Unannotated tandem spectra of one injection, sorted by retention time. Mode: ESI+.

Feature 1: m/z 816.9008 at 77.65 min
{"mzs": [80.9484, 90.9772, 158.9641, 216.9223, 226.9515, 358.7508, 372.7685, 386.7830, 390.7792, 392.7572, 400.8000, 406.7743, 414.8134, 420.7900, 423.8303, 425.8101, 428.8340, 432.8257, 434.8052, 437.8458, 439.8262, 446.8380, 448.8189, 469.8377, 481.8725, 482.7522, 482.8761, 483.8546, 494.8929, 495.8895, 496.7702, 496.8905, 510.7848, 687.4799, 688.4854, 749.5425],
 "intensities": [21, 67, 44, 33, 53, 15, 21, 31, 8, 7, 32, 20, 43, 24, 26, 9, 9, 24, 25, 20, 9, 8, 36, 20, 31, 9, 8, 19, 7, 100, 40, 8, 8, 8, 10, 8]}

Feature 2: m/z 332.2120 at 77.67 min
{"mzs": [98.9846, 268.2635, 269.2668, 270.2699, 271.2727, 322.9022, 332.2124],
 "intensities": [2, 4, 10, 33, 3, 3, 100]}

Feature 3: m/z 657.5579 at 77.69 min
{"mzs": [59.0499, 62.9824, 80.9485, 82.9455, 90.9771, 101.0601, 158.9532, 158.9634, 190.9256, 198.9567, 216.9232, 218.9203, 226.9516, 268.2636, 269.2669, 296.2953, 304.1856, 329.3157, 385.1842, 514.5001, 577.3387, 657.5594],
 "intensities": [3, 9, 18, 4, 53, 4, 2, 19, 3, 12, 15, 4, 19, 100, 3, 3, 3, 21, 3, 4, 9, 7]}

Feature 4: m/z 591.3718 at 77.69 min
{"mzs": [62.9819, 80.9483, 82.9452, 90.9771, 158.9637, 216.9224, 226.9506, 397.9024, 455.2405, 545.3640, 591.3706],
 "intensities": [1, 5, 1, 12, 4, 1, 4, 1, 1, 4, 100]}

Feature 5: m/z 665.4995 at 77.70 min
{"mzs": [80.9483, 90.9771, 101.9721, 130.0029, 148.0134, 158.9641, 198.9563, 216.9226, 226.9513, 500.4832, 540.4751, 541.4769, 548.6757, 558.4857, 559.4879, 562.6913],
 "intensities": [3, 10, 3, 23, 100, 5, 6, 3, 7, 2, 59, 10, 5, 77, 14, 2]}

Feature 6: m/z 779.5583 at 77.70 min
{"mzs": [66.9150, 80.9486, 81.0709, 82.9453, 86.0969, 90.9772, 95.0862, 109.1017, 120.9662, 146.9815, 158.9643, 164.0080, 216.9223, 218.9206, 226.9512, 257.0794, 271.0936, 307.2994, 595.4727, 705.5229, 718.5326, 719.5362, 720.5461, 733.5212, 748.5401, 749.5472, 750.5514, 779.5582],
 "intensities": [9, 5, 2, 2, 2, 19, 2, 2, 9, 9, 10, 9, 8, 2, 14, 2, 9, 2, 3, 10, 7, 19, 2, 7, 33, 83, 15, 100]}

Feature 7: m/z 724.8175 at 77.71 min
{"mzs": [80.9484, 90.9772, 158.9640, 226.9520, 440.7065, 454.7229, 456.7016, 468.7382, 472.6995, 474.7117, 482.7542, 484.7341, 502.7423, 504.7800, 505.7539, 507.7670, 508.7199, 519.7658, 522.7319, 544.7930, 546.6646, 548.6723, 549.8135, 556.7201, 560.6827, 561.6912, 562.6932, 574.6989, 576.7062, 578.6805, 590.7236, 591.6978, 592.7029, 594.6840, 608.6974, 622.7126],
 "intensities": [23, 65, 29, 37, 30, 99, 38, 100, 19, 20, 96, 42, 42, 39, 20, 18, 17, 23, 25, 34, 21, 26, 24, 19, 22, 17, 54, 17, 40, 26, 25, 20, 27, 21, 18, 18]}

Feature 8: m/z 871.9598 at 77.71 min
{"mzs": [80.9486, 82.9453, 90.9771, 146.9821, 158.9644, 184.0714, 216.9223, 218.9187, 226.9522, 260.8134, 295.1856, 340.8401, 346.8931, 395.8020, 409.8184, 423.8325, 439.8298, 467.8577, 469.7733, 469.8374, 480.8551, 481.8723, 483.8540, 493.8938, 494.8951, 495.8894, 496.8924, 510.4426, 687.4827],
 "intensities": [15, 7, 48, 6, 37, 4, 32, 6, 38, 3, 4, 5, 4, 4, 5, 18, 5, 5, 4, 17, 5, 30, 8, 5, 8, 100, 17, 4, 8]}

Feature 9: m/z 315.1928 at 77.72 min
{"mzs": [51.9408, 57.0706, 62.9824, 66.9261, 80.9482, 90.9771, 102.9487, 116.9640, 118.9436, 144.9586, 144.9956, 163.0064, 197.9202, 208.8831, 215.0891, 218.1902, 240.2325, 254.2119, 254.2480, 255.1576, 255.2151, 255.2504, 268.2639, 269.2666, 270.2425, 270.2708],
 "intensities": [3, 2, 5, 6, 4, 4, 9, 4, 3, 3, 7, 7, 2, 4, 3, 4, 4, 100, 51, 6, 6, 4, 5, 30, 5, 4]}

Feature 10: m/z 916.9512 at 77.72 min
{"mzs": [80.9485, 90.9772, 158.9644, 198.9568, 216.9230, 218.9202, 226.9516, 319.8342, 333.8507, 337.8456, 350.8528, 351.8602, 363.8610, 364.8693, 367.8530, 381.8714, 395.8865, 396.8882, 409.9020, 413.8965, 423.9200, 427.9139, 442.7719, 454.8060, 456.7885, 470.8040, 484.8225, 498.8325, 499.8419, 512.8505, 513.8566, 526.8671, 666.6769, 687.4846, 713.2147, 898.4852],
 "intensities": [20, 66, 39, 8, 22, 7, 93, 24, 8, 19, 5, 17, 6, 8, 5, 45, 100, 5, 67, 16, 5, 9, 15, 6, 24, 21, 16, 18, 6, 21, 5, 6, 5, 8, 6, 6]}

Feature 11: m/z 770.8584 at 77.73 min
{"mzs": [80.9484, 90.9771, 158.9641, 184.0732, 216.9226, 226.9516, 440.7071, 454.7225, 456.7013, 467.7416, 468.7389, 470.7178, 472.6967, 480.7544, 481.7580, 482.7543, 483.7546, 484.7333, 488.7255, 495.7788, 496.7701, 497.7642, 498.7494, 502.7435, 508.7137, 510.7862, 512.7631, 516.7612, 528.7587, 530.7739, 540.7958, 542.7735, 558.8065, 564.7804, 572.8210, 578.7957],
 "intensities": [9, 26, 23, 13, 17, 90, 8, 15, 7, 6, 46, 11, 6, 7, 13, 100, 11, 10, 6, 8, 83, 10, 30, 7, 7, 8, 8, 28, 9, 14, 6, 7, 14, 11, 24, 13]}

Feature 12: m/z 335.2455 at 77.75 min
{"mzs": [51.9408, 62.9825, 80.9486, 82.9453, 83.9304, 85.9460, 90.9771, 102.9487, 103.9563, 114.9483, 116.9641, 118.9436, 119.9512, 130.9798, 132.9589, 144.9591, 163.0057, 203.8813, 208.8835, 218.8680, 219.8758, 220.8829, 225.8853, 236.8782, 238.2166, 239.2196, 274.1932, 275.1965, 281.8207, 303.1409, 306.8459, 308.8072, 320.9055, 324.8569, 324.9008, 326.8188],
 "intensities": [3, 19, 18, 5, 3, 5, 17, 8, 6, 4, 8, 7, 8, 6, 9, 11, 7, 9, 7, 6, 11, 6, 5, 6, 62, 3, 100, 7, 5, 32, 5, 8, 7, 6, 13, 3]}

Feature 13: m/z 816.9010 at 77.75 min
{"mzs": [80.9484, 90.9771, 158.9639, 216.9220, 226.9520, 358.7496, 372.7689, 386.7834, 392.7580, 400.7975, 404.7948, 405.8215, 406.7744, 409.8174, 414.8142, 418.8107, 420.7903, 423.8307, 428.8319, 432.8235, 434.8063, 437.8470, 439.8252, 446.8394, 448.8235, 469.8370, 481.8726, 482.7539, 482.8770, 483.8540, 495.8897, 496.7694, 496.8914, 510.7866, 688.4799, 749.5468],
 "intensities": [20, 62, 27, 18, 41, 14, 15, 31, 9, 33, 9, 7, 22, 7, 35, 9, 22, 18, 15, 15, 36, 16, 15, 15, 34, 20, 30, 14, 9, 9, 100, 44, 7, 16, 6, 20]}

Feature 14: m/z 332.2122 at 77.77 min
{"mzs": [98.9845, 268.2635, 269.2668, 270.2699, 271.2729, 322.9017, 332.2125],
 "intensities": [3, 4, 10, 34, 3, 2, 100]}

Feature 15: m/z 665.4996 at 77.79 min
{"mzs": [80.9483, 90.9771, 101.9721, 130.0030, 148.0134, 158.9639, 198.9567, 216.9225, 226.9518, 500.4840, 540.4755, 541.4777, 548.6812, 558.4858, 559.4886, 562.6895],
 "intensities": [3, 8, 2, 23, 100, 7, 8, 4, 9, 3, 57, 10, 4, 80, 13, 2]}

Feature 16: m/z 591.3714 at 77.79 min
{"mzs": [71.0860, 80.9482, 90.9772, 107.9671, 158.9644, 172.9789, 200.9529, 216.9224, 226.9509, 277.0935, 294.9557, 310.2216, 375.0163, 387.0103, 456.4204, 545.3619, 591.3714],
 "intensities": [1, 5, 12, 1, 6, 1, 1, 3, 3, 1, 1, 1, 1, 1, 1, 3, 100]}

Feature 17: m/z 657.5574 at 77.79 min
{"mzs": [59.0499, 62.9825, 70.9811, 80.9485, 81.0706, 82.9454, 90.9771, 101.0602, 158.9641, 188.0606, 198.9567, 216.9230, 218.9205, 226.9514, 268.2636, 282.1764, 329.3166, 514.4954, 577.3395, 624.9196, 657.5651],
 "intensities": [4, 4, 2, 19, 2, 3, 42, 2, 21, 2, 10, 12, 5, 20, 100, 2, 27, 4, 11, 3, 3]}

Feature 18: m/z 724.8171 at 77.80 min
{"mzs": [80.9484, 90.9772, 158.9644, 216.9233, 226.9518, 440.7091, 454.7225, 456.7007, 468.7383, 474.7119, 481.7580, 482.7542, 484.7321, 486.7085, 490.7637, 502.7448, 504.7829, 505.7500, 518.7905, 519.7631, 522.7343, 541.7698, 544.7903, 546.6613, 548.6760, 549.8109, 555.7861, 556.7180, 561.6942, 562.6915, 576.7066, 578.6849, 590.7234, 592.7012, 594.6810, 622.7140],
 "intensities": [22, 70, 31, 24, 47, 22, 99, 45, 96, 27, 19, 100, 59, 26, 22, 38, 48, 33, 21, 37, 32, 22, 33, 20, 21, 33, 19, 22, 19, 42, 56, 33, 29, 26, 20, 21]}

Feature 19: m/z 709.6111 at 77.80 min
{"mzs": [80.9483, 82.9454, 90.9772, 112.8664, 120.9665, 152.9392, 158.9640, 164.0084, 191.9774, 198.9572, 216.9225, 226.9512, 243.9414, 259.9382, 300.8964, 510.3044, 547.4708, 560.6989, 561.6917, 569.4547, 709.6078],
 "intensities": [44, 22, 100, 5, 35, 6, 51, 45, 6, 6, 41, 79, 10, 6, 7, 6, 36, 7, 7, 25, 74]}

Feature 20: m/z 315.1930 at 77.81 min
{"mzs": [62.9825, 70.0657, 84.0814, 90.9771, 102.9487, 116.9642, 118.9435, 132.9590, 144.9952, 163.0061, 208.8842, 215.0895, 218.1907, 229.8551, 240.2333, 254.2119, 254.2481, 255.1573, 255.2142, 255.2512, 268.2635, 269.2669, 270.2432, 270.2706, 308.8100],
 "intensities": [4, 4, 3, 3, 7, 4, 3, 4, 5, 6, 3, 3, 4, 3, 3, 100, 55, 5, 7, 3, 4, 31, 6, 4, 4]}

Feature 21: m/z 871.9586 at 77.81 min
{"mzs": [80.9483, 90.9771, 158.9642, 196.0889, 216.9230, 218.9215, 226.9517, 355.8923, 409.8115, 423.8327, 437.8470, 439.8261, 455.8207, 469.8353, 481.8717, 482.8767, 483.8543, 494.8947, 495.8898, 496.8922, 612.4597, 616.0532, 621.4853, 687.4800, 707.2308],
 "intensities": [19, 55, 35, 3, 21, 6, 32, 5, 4, 22, 15, 17, 4, 6, 34, 4, 13, 15, 100, 14, 3, 4, 5, 13, 4]}

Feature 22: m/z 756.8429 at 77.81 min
{"mzs": [62.9824, 66.0727, 80.9485, 81.0701, 82.9456, 90.9772, 99.9162, 158.9642, 164.9206, 172.9805, 184.0736, 216.9225, 218.9212, 226.9516, 254.1867, 300.8972, 482.7538, 687.4780, 688.4828, 689.4904],
 "intensities": [8, 4, 26, 4, 4, 79, 5, 42, 5, 5, 43, 41, 9, 55, 5, 6, 5, 7, 100, 26]}

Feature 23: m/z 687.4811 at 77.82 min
{"mzs": [80.9485, 82.9456, 86.0969, 90.9771, 151.9851, 158.9641, 169.9953, 198.9572, 216.9228, 218.9206, 226.9508, 239.1647, 276.1892, 278.8113, 278.9009, 687.4807],
 "intensities": [5, 2, 1, 16, 5, 8, 19, 1, 7, 4, 11, 1, 1, 1, 1, 100]}

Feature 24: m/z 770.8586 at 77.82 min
{"mzs": [80.9484, 90.9771, 158.9642, 184.0738, 216.9230, 226.9515, 440.7074, 454.7225, 464.7431, 466.7418, 467.7403, 468.7386, 469.7369, 470.7184, 472.6982, 480.7545, 481.7590, 482.7545, 483.7552, 484.7309, 488.7266, 495.7738, 496.7706, 497.7703, 498.7497, 502.7434, 510.7847, 512.7640, 516.7592, 528.7634, 530.7743, 542.7747, 558.8063, 564.7845, 572.8223, 578.7963],
 "intensities": [8, 29, 35, 14, 19, 93, 9, 17, 7, 6, 6, 54, 6, 9, 6, 8, 17, 100, 13, 10, 8, 7, 78, 13, 28, 9, 8, 8, 30, 11, 14, 9, 14, 12, 27, 8]}

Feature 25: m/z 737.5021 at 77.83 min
{"mzs": [62.9824, 63.0449, 80.9485, 82.9455, 90.9770, 120.9671, 158.9642, 164.0089, 198.9581, 198.9749, 216.9223, 218.9214, 226.9521, 313.2752, 552.3842, 595.4697, 737.5028],
 "intensities": [1, 1, 7, 2, 17, 2, 13, 2, 1, 5, 8, 1, 10, 2, 1, 1, 100]}

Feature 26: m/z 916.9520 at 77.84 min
{"mzs": [80.9483, 90.9771, 146.9821, 158.9640, 216.9225, 218.9191, 226.9514, 319.8347, 323.8292, 333.8499, 337.8438, 351.8599, 363.8604, 367.8542, 381.8705, 382.8694, 383.1798, 395.8865, 396.8921, 409.9018, 410.9042, 413.8975, 427.9136, 440.7927, 442.7702, 451.0097, 454.8030, 456.7895, 468.8152, 470.8064, 484.8185, 485.8224, 498.8341, 512.8469, 626.7048, 687.4775],
 "intensities": [17, 60, 6, 45, 31, 6, 92, 21, 5, 8, 8, 17, 13, 6, 45, 5, 5, 100, 5, 66, 5, 6, 7, 6, 7, 5, 5, 24, 5, 18, 25, 5, 18, 19, 5, 5]}

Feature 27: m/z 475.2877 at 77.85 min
{"mzs": [62.9823, 80.9484, 82.9454, 90.9772, 107.0494, 142.9388, 149.0598, 220.8832, 229.9541, 261.8863, 294.9938, 311.2583, 313.1990, 322.9515, 339.1576, 345.1867, 382.8392, 429.2823, 431.2217, 432.2186, 475.2822],
 "intensities": [1, 2, 1, 4, 2, 1, 1, 1, 1, 1, 1, 1, 1, 2, 5, 1, 1, 6, 1, 1, 100]}

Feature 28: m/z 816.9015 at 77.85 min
{"mzs": [66.9506, 80.9485, 90.9772, 158.9644, 216.9230, 226.9512, 358.7535, 372.7692, 386.7856, 390.7773, 392.7570, 400.7964, 404.7957, 405.8207, 406.7737, 409.8155, 414.8163, 418.8096, 420.7907, 423.8302, 428.8328, 432.8272, 434.8048, 437.8481, 439.8292, 446.8409, 448.8233, 469.8411, 481.8759, 482.7562, 482.8795, 483.8536, 495.8893, 496.7718, 510.7818, 688.4850],
 "intensities": [34, 27, 66, 30, 22, 46, 10, 26, 40, 7, 8, 41, 15, 8, 19, 9, 36, 7, 27, 22, 9, 23, 31, 24, 16, 8, 34, 8, 26, 10, 8, 22, 100, 38, 7, 11]}

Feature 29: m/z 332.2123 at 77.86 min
{"mzs": [98.9846, 268.2636, 269.2668, 270.2699, 271.2729, 322.9025, 332.2123],
 "intensities": [3, 5, 9, 33, 3, 3, 100]}

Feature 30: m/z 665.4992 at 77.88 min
{"mzs": [80.9484, 90.9772, 101.9717, 130.0030, 148.0134, 158.9644, 198.9569, 216.9228, 226.9511, 500.4846, 540.4756, 541.4778, 548.6765, 558.4855, 559.4897, 562.6917],
 "intensities": [4, 10, 3, 21, 100, 6, 6, 3, 9, 3, 59, 10, 3, 83, 13, 3]}

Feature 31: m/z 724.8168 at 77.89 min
{"mzs": [80.9485, 90.9772, 158.9641, 216.9224, 226.9516, 440.7080, 454.7233, 456.7021, 468.7388, 470.7174, 474.7152, 482.7553, 484.7326, 486.7130, 502.7433, 504.7811, 505.7529, 518.7907, 519.7646, 522.7333, 530.7782, 541.7695, 544.7881, 548.6754, 549.8159, 555.7866, 556.7161, 560.6718, 562.6934, 574.7076, 576.7083, 578.6902, 590.7260, 592.6970, 594.6791, 622.7189],
 "intensities": [23, 66, 32, 24, 40, 23, 78, 42, 100, 21, 17, 85, 32, 25, 32, 33, 18, 16, 24, 17, 16, 18, 33, 21, 25, 20, 17, 25, 47, 18, 45, 22, 24, 18, 15, 23]}

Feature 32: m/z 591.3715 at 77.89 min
{"mzs": [62.9825, 80.9485, 89.0602, 90.9775, 158.9644, 216.9243, 226.9529, 256.9119, 364.8659, 395.9009, 423.8802, 545.3707, 591.3730],
 "intensities": [1, 4, 1, 12, 5, 5, 7, 1, 1, 1, 1, 5, 100]}

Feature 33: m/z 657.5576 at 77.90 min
{"mzs": [59.0501, 62.9826, 80.9487, 82.9457, 90.9776, 101.0601, 158.9650, 190.9265, 198.9576, 216.9235, 218.9211, 226.9522, 262.2532, 268.2647, 269.2679, 288.8232, 306.8769, 329.3175, 385.0144, 514.5001, 577.3432],
 "intensities": [3, 3, 16, 4, 46, 2, 21, 2, 11, 15, 4, 22, 3, 100, 3, 2, 2, 29, 2, 3, 7]}

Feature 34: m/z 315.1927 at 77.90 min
{"mzs": [62.9827, 70.0660, 80.9487, 84.0816, 90.9775, 102.9490, 116.9645, 132.9594, 144.9957, 163.0065, 197.9209, 203.8826, 218.1915, 240.2332, 254.2129, 254.2490, 255.1580, 255.2153, 255.2525, 268.2644, 269.2680, 270.2438, 270.2718],
 "intensities": [5, 4, 4, 5, 3, 8, 5, 3, 6, 9, 5, 3, 3, 5, 100, 52, 5, 7, 3, 4, 30, 7, 5]}

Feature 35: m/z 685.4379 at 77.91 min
{"mzs": [62.9827, 69.9908, 80.9488, 81.0711, 82.9459, 85.8786, 88.9836, 90.9774, 120.9667, 123.8506, 158.9648, 164.0097, 208.8932, 208.9134, 216.9235, 218.9205, 226.9522, 226.9723, 280.9404, 334.8443, 356.1598, 384.8084, 401.7458, 491.2045, 543.4391, 544.4514, 685.4397],
 "intensities": [2, 1, 15, 1, 6, 1, 1, 32, 7, 1, 21, 6, 2, 2, 31, 21, 36, 2, 1, 1, 1, 1, 1, 1, 2, 1, 100]}

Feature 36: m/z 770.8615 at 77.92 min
{"mzs": [80.9484, 90.9770, 158.9642, 184.0735, 216.9228, 226.9516, 440.7081, 454.7226, 456.7022, 468.7385, 470.7157, 480.7549, 481.7578, 482.7540, 483.7531, 484.7354, 488.7253, 494.7691, 495.7727, 496.7699, 497.7655, 498.7496, 499.7522, 502.7441, 508.7171, 510.7824, 512.7672, 516.7599, 517.7585, 528.7637, 530.7749, 542.7714, 558.8091, 564.7783, 572.8221, 578.7959],
 "intensities": [8, 30, 27, 11, 17, 99, 8, 15, 7, 49, 10, 7, 12, 100, 10, 13, 9, 6, 8, 75, 8, 26, 5, 7, 7, 7, 8, 30, 5, 8, 14, 9, 16, 12, 28, 15]}

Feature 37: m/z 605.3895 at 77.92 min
{"mzs": [80.9484, 82.9454, 90.9772, 128.9533, 158.9642, 206.8942, 216.9228, 218.9206, 226.9521, 273.8997, 348.7536, 605.3866],
 "intensities": [6, 1, 7, 1, 4, 2, 10, 1, 4, 1, 1, 100]}

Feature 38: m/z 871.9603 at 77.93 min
{"mzs": [80.9484, 90.9771, 146.9818, 158.9639, 167.9805, 208.9319, 216.9230, 218.9208, 226.9513, 242.0864, 362.9229, 405.8265, 409.8158, 423.8315, 437.8485, 439.8285, 469.8365, 481.8741, 483.8554, 493.8947, 494.8944, 495.8900, 496.8917, 687.4760, 735.4722],
 "intensities": [14, 59, 4, 43, 3, 3, 23, 7, 57, 4, 4, 5, 6, 17, 7, 7, 5, 31, 16, 4, 6, 100, 15, 14, 4]}

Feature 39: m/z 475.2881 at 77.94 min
{"mzs": [62.9826, 80.9485, 90.9773, 107.0499, 142.9388, 149.0597, 261.8879, 294.9587, 294.9937, 308.9731, 313.1990, 322.9542, 323.9226, 339.1581, 340.1608, 382.8380, 429.2825, 475.2826],
 "intensities": [1, 2, 3, 2, 1, 1, 1, 1, 1, 1, 1, 2, 1, 5, 1, 1, 7, 100]}

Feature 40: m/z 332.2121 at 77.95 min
{"mzs": [98.9846, 268.2637, 269.2667, 270.2697, 271.2728, 322.9023, 332.2122],
 "intensities": [2, 4, 9, 32, 3, 2, 100]}

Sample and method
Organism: Bathymodiolus puteoserpentis
Instrument: Q Exactive
Preparation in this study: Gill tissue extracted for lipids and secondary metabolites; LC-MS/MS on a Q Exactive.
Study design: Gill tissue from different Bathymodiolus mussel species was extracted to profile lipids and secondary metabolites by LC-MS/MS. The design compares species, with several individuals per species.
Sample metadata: material: gill tissue
Study: Bathymodiolus comp
